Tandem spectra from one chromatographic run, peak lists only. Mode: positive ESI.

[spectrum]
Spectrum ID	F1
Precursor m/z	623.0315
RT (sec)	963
|| mass/charge || RA ||
|| 623.0306 || 10000 ||
|| 540.0063 || 7519 ||
|| 393.9710 || 4122 ||
|| 455.9886 || 2767 ||
|| 331.9538 || 2428 ||

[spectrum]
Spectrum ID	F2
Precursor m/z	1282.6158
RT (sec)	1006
|| mass/charge || RA ||
|| 637.3049 || 10000 ||
|| 1273.6010 || 3621 ||
|| 654.3287 || 878 ||

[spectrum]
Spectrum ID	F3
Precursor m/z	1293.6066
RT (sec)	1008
|| mass/charge || RA ||
|| 637.3047 || 10000 ||
|| 659.2858 || 5269 ||
|| 1291.6326 || 2257 ||
|| 654.3304 || 2162 ||
|| 1293.6073 || 1964 ||
|| 975.4579 || 1350 ||
|| 977.4324 || 1019 ||
|| 972.9835 || 438 ||

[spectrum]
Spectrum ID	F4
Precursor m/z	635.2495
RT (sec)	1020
|| mass/charge || RA ||
|| 635.2485 || 10000 ||
|| 548.2434 || 3635 ||
|| 500.2205 || 2727 ||
|| 504.2534 || 1101 ||
|| 337.0246 || 842 ||
|| 489.2267 || 477 ||

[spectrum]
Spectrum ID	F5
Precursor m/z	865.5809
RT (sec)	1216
|| mass/charge || RA ||
|| 865.5772 || 10000 ||
|| 347.2195 || 2273 ||
|| 541.3516 || 1292 ||
|| 289.2167 || 538 ||

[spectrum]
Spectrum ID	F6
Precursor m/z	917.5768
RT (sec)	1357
|| mass/charge || RA ||
|| 917.5768 || 10000 ||
|| 639.2816 || 1876 ||
|| 579.2587 || 1764 ||
|| 607.2561 || 1196 ||
|| 885.5518 || 1003 ||
|| 565.2449 || 958 ||
|| 503.2468 || 367 ||

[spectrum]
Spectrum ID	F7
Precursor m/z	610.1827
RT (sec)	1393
|| mass/charge || RA ||
|| 355.0699 || 10000 ||
|| 73.0463 || 9648 ||
|| 610.1839 || 6875 ||
|| 221.0844 || 5459 ||
|| 285.0096 || 5151 ||
|| 149.0443 || 4319 ||
|| 266.9992 || 4163 ||
|| 147.0658 || 4097 ||
|| 281.0514 || 3833 ||
|| 299.0619 || 3765 ||
|| 239.0951 || 3379 ||
|| 400.9843 || 1223 ||
|| 167.0549 || 912 ||
|| 418.9937 || 872 ||
|| 326.9666 || 797 ||
|| 371.1006 || 459 ||
|| 577.1235 || 453 ||

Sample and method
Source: Symbiodiniaceae
Instrument: impact II
Preparation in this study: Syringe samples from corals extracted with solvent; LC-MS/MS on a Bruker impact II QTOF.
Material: cultured algae
Dataset: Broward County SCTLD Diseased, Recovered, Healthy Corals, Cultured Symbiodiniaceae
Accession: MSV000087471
